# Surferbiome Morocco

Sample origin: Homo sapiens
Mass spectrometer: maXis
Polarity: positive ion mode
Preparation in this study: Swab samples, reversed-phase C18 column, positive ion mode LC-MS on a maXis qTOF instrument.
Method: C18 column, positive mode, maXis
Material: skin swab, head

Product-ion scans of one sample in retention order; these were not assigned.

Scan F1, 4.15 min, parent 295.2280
- 295.2246|100
- 278.2235|72
- 277.2164|82
- 276.2415|41
- 259.2025|35
- 247.0557|26
- 241.1012|26
- 233.1378|59
- 207.1616|30
- 189.1105|56
- 183.0985|26
- 179.1412|26
- 165.1318|27
- 161.1303|46
- 152.1175|25
- 127.0765|29
- 107.0877|26
- 105.0697|41
- 98.1032|44
- 95.0845|42
- 91.0564|26
- 83.0993|27

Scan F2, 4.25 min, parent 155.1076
- 155.1116|100
- 137.0957|66
- 137.0189|5
- 119.0851|51
- 111.0784|56
- 110.1042|35
- 109.1003|34
- 97.0646|18
- 95.0828|55
- 95.0500|47
- 82.0842|36

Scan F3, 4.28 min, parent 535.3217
- 535.3220|100
- 533.2802|49
- 497.2696|32
- 485.2992|28
- 443.3071|24
- 435.2266|28
- 349.1657|37
- 345.2024|25
- 337.1015|28
- 322.1896|28
- 301.1735|26
- 253.7898|27
- 249.1474|28
- 245.1439|24
- 234.1449|23
- 199.1249|37
- 186.1220|25
- 177.1093|26
- 137.0628|24
- 131.0625|38
- 121.1000|37
- 111.0802|29

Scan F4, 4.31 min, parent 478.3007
- 478.2951|54
- 476.2877|75
- 475.2610|39
- 459.3043|36
- 459.2598|65
- 444.2696|40
- 443.2674|100
- 401.2239|36
- 347.1403|38
- 306.2053|38
- 303.1119|39
- 265.0824|42
- 219.0175|36
- 215.1366|57
- 207.1413|56
- 204.0969|37
- 181.1417|36
- 181.1218|65
- 171.1021|53
- 169.1330|36
- 163.1183|36
- 95.0865|42

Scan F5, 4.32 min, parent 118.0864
- 118.0862|100
- 99.0486|19
- 94.9354|7

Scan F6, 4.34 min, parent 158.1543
- 158.1541|100
- 141.0905|11
- 139.0179|13
- 125.0076|10
- 116.9749|11
- 113.0564|3
- 102.0884|11
- 97.9674|14
- 97.0664|8

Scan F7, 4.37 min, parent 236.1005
- 236.1024|100
- 231.0437|25
- 229.0666|24
- 227.0659|25
- 209.1924|22
- 209.0496|27
- 199.0649|22
- 191.0443|25
- 178.1332|20
- 174.1284|24
- 172.1039|21
- 171.0961|21
- 164.0352|22
- 163.0767|24
- 161.0168|26
- 127.1102|21
- 127.0788|20
- 125.0939|22
- 123.1057|24
- 121.0629|22
- 109.1009|25
- 97.1021|20

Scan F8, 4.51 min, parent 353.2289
- 353.2301|100
- 351.2216|29
- 351.1728|13
- 344.2242|12
- 337.2345|18
- 335.2642|12
- 335.2206|16
- 333.0451|12
- 330.1491|15
- 319.2276|12
- 298.1417|13
- 257.0941|15
- 253.1884|18
- 213.0424|14
- 189.0954|12
- 171.0387|13
- 165.0882|13
- 163.1527|12
- 163.0816|14
- 153.0899|13
- 123.0901|12
- 105.0343|12

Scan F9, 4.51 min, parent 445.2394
- 443.2424|37
- 429.2441|38
- 428.2757|31
- 427.1978|44
- 409.2512|32
- 352.1554|30
- 351.1405|84
- 335.1671|29
- 293.1027|76
- 261.1036|28
- 259.1549|79
- 245.1412|42
- 239.1325|32
- 233.0795|42
- 227.1327|49
- 159.0703|44
- 155.1022|33
- 149.0585|100
- 137.0987|36
- 113.0591|27
- 105.0346|55
- 99.0433|32

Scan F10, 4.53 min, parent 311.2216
- 295.2272|66
- 293.2141|64
- 291.1501|35
- 277.1929|38
- 276.9752|38
- 275.1980|100
- 257.1852|43
- 249.1841|42
- 247.2016|60
- 227.2039|33
- 193.1187|57
- 169.1203|37
- 151.1126|58
- 148.1182|33
- 133.1012|51
- 124.1156|35
- 101.0570|37
- 100.0722|33
- 99.0427|33
- 97.0672|34
- 93.0697|50
- 81.0695|37

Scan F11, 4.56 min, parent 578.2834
- 576.3602|52
- 575.3185|100
- 560.9876|36
- 543.3176|40
- 541.2902|38
- 540.3644|58
- 525.3499|37
- 442.2143|40
- 441.2164|59
- 387.2403|52
- 381.1983|48
- 352.2559|36
- 337.1017|95
- 321.1711|80
- 309.1646|43
- 261.1413|46
- 256.1421|41
- 201.1244|67
- 198.1318|70
- 159.1194|51
- 143.0891|41
- 97.0663|37

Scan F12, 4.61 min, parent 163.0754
- 163.0744|100
- 152.0855|10
- 124.9874|24
- 122.1061|26
- 121.0255|25
- 120.0848|35
- 117.0694|43
- 106.0554|20
- 105.0368|46
- 84.9488|18

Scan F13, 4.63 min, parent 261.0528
- 252.1138|37
- 251.0687|54
- 247.8737|42
- 245.1774|34
- 233.1359|55
- 223.0461|100
- 220.0895|46
- 204.9867|36
- 196.0690|42
- 195.1043|35
- 190.0970|43
- 186.0079|49
- 183.1343|35
- 165.1340|34
- 160.0744|43
- 149.0630|52
- 147.0746|34
- 127.0718|39
- 111.0759|39
- 109.1090|52
- 107.0835|37
- 97.0975|49

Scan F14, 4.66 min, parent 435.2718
- 435.2706|100
- 433.2454|37
- 417.2562|25
- 415.2312|19
- 399.2357|47
- 397.2448|24
- 391.2105|19
- 375.1708|19
- 335.1861|33
- 303.6900|18
- 279.0829|21
- 245.1374|31
- 245.0812|21
- 229.1429|36
- 227.1241|73
- 219.2145|20
- 189.1068|42
- 184.1365|19
- 172.1244|18
- 171.1013|27
- 107.0835|31
- 97.0251|20

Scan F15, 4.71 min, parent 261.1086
- 261.1090|100
- 252.1109|18
- 245.0309|11
- 243.1551|11
- 235.1041|14
- 227.1642|12
- 225.1469|10
- 218.1300|11
- 215.0231|11
- 210.1565|15
- 209.1548|19
- 208.1383|12
- 207.1396|15
- 197.1173|15
- 183.1803|13
- 177.1262|10
- 171.0899|14
- 157.0158|12
- 146.0543|16
- 137.1373|10
- 125.0928|16
- 101.0589|16

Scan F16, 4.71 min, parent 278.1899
- 278.1878|100
- 234.1358|37
- 234.1054|33
- 233.1355|73
- 221.0611|29
- 218.1139|54
- 205.1019|49
- 192.0932|30
- 191.1402|30
- 190.1301|38
- 189.0708|30
- 189.0462|39
- 175.1580|29
- 175.0764|30
- 163.1070|37
- 155.1853|39
- 147.1241|45
- 135.1125|34
- 131.1171|32
- 123.0813|35
- 117.0660|47
- 105.0707|37

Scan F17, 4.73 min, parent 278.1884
- 278.1903|100
- 257.0276|16
- 233.1331|47
- 219.1209|16
- 214.7582|18
- 191.0821|19
- 187.0456|18
- 186.0898|21
- 179.0861|27
- 151.1116|17
- 145.1023|16
- 133.1069|21
- 131.0832|15
- 119.0872|15
- 117.0685|17
- 115.0778|21
- 106.0761|15
- 103.0547|18
- 97.0656|20
- 95.0861|16
- 91.0529|28
- 81.0696|17

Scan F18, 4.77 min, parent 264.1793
- 254.1127|15
- 248.1579|30
- 247.1505|62
- 238.0116|16
- 237.1782|15
- 229.1465|16
- 219.1625|32
- 205.1148|14
- 201.1483|31
- 191.0895|30
- 189.1608|15
- 187.1593|17
- 183.1801|16
- 173.0777|19
- 163.0876|17
- 146.0871|24
- 145.0840|100
- 133.0613|16
- 113.1429|15
- 109.1000|14
- 99.0070|17
- 89.0230|55

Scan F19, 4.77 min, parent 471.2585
- 469.1454|37
- 454.2435|29
- 453.3275|20
- 453.2410|47
- 451.2340|20
- 435.2626|25
- 283.1575|33
- 265.1924|18
- 245.1392|44
- 228.1401|21
- 227.1266|100
- 221.0846|18
- 210.1211|19
- 200.1261|18
- 171.1044|22
- 151.1112|20
- 145.0972|22
- 137.1326|51
- 133.0849|45
- 132.1000|18
- 125.0950|27
- 102.0678|29

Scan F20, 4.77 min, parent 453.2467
- 453.2400|100
- 451.3082|25
- 451.2734|37
- 435.2635|44
- 434.2853|27
- 375.7640|26
- 356.2177|24
- 293.1476|23
- 284.1873|27
- 274.2060|23
- 269.1436|24
- 233.0773|53
- 227.1497|23
- 213.1218|25
- 194.1309|27
- 191.1016|24
- 179.0787|27
- 155.0935|30
- 146.0974|26
- 119.0522|24
- 91.0763|23
- 80.0559|25

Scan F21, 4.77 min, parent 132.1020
- 132.1030|100
- 86.0977|55

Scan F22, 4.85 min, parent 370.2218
- 292.1658|28
- 286.7437|20
- 275.1783|21
- 265.1345|20
- 251.0831|22
- 241.1536|23
- 212.1021|23
- 210.1422|24
- 208.1212|20
- 195.1011|29
- 193.1291|22
- 191.1103|23
- 187.1324|78
- 175.1449|24
- 167.1087|20
- 163.0759|19
- 149.0598|100
- 125.1054|21
- 121.1044|20
- 109.1071|21
- 105.0308|48
- 103.0734|20

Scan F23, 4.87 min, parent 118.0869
- 118.0864|100
- 83.3114|24

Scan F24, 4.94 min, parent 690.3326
- 690.3340|25
- 614.2892|36
- 613.2877|100
- 553.2601|48
- 433.2293|23
- 373.1973|29
- 351.2207|22
- 316.2846|22
- 313.1761|40
- 253.1563|72
- 227.1309|21
- 195.1219|54
- 181.1011|23
- 171.1013|32
- 163.1093|21
- 161.0964|25
- 159.0824|21
- 143.0878|22
- 131.0861|25
- 124.0797|26
- 95.0504|26
- 89.0621|23

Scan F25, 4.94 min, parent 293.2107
- 293.2083|91
- 291.7061|36
- 276.1933|35
- 275.2014|100
- 259.1602|35
- 231.1670|42
- 221.1495|41
- 201.8847|36
- 195.9771|43
- 189.1047|40
- 163.1116|42
- 160.9902|37
- 149.0897|33
- 139.0770|37
- 133.1015|59
- 113.0963|36
- 109.1017|39
- 108.0793|33
- 99.0781|40
- 96.0854|35
- 94.0753|33
- 91.0573|36

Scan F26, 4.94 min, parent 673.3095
- 671.4019|56
- 670.4291|55
- 670.3530|49
- 669.2626|59
- 655.3441|53
- 637.4117|50
- 614.2921|53
- 613.2853|89
- 394.7452|46
- 373.2050|63
- 365.1330|47
- 359.1426|51
- 358.1901|47
- 356.2370|57
- 337.1054|66
- 316.2847|47
- 313.1756|100
- 265.1328|47
- 254.1587|55
- 253.1543|64
- 195.1165|58
- 133.0850|65

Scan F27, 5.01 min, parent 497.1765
- 497.1754|100
- 495.3107|13
- 479.2749|20
- 463.3637|14
- 463.3514|23
- 463.2916|26
- 461.3054|14
- 445.2585|13
- 315.1482|15
- 267.1281|14
- 265.1725|19
- 231.1848|15
- 221.1315|20
- 209.1166|17
- 205.1259|14
- 194.0946|13
- 144.0500|14
- 125.0983|21
- 124.0820|14
- 119.0932|14
- 95.0534|14
- 89.0593|13

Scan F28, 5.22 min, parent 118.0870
- 118.0864|100
- 77.1794|1

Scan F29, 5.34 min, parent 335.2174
- 335.2175|100
- 319.2591|18
- 301.2213|18
- 246.1988|15
- 245.1892|15
- 219.1447|15
- 181.0953|15
- 176.0744|18
- 173.0958|19
- 165.0982|18
- 154.1244|22
- 151.0957|19
- 150.0624|26
- 149.0585|18
- 147.1203|15
- 142.1334|17
- 117.0972|15
- 110.1058|15
- 106.0347|15
- 105.0667|16
- 95.0883|17
- 93.0465|15

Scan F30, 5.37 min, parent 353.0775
- 353.0776|100
- 351.2582|32
- 351.2171|18
- 343.2545|20
- 337.2663|29
- 318.2122|18
- 295.2377|19
- 292.2089|18
- 241.1099|20
- 201.1256|18
- 193.1225|18
- 181.1355|19
- 177.1339|20
- 175.1472|31
- 175.1261|28
- 161.1300|24
- 149.1334|19
- 142.1216|19
- 135.0476|18
- 125.0963|42
- 119.0890|21
- 109.1172|20
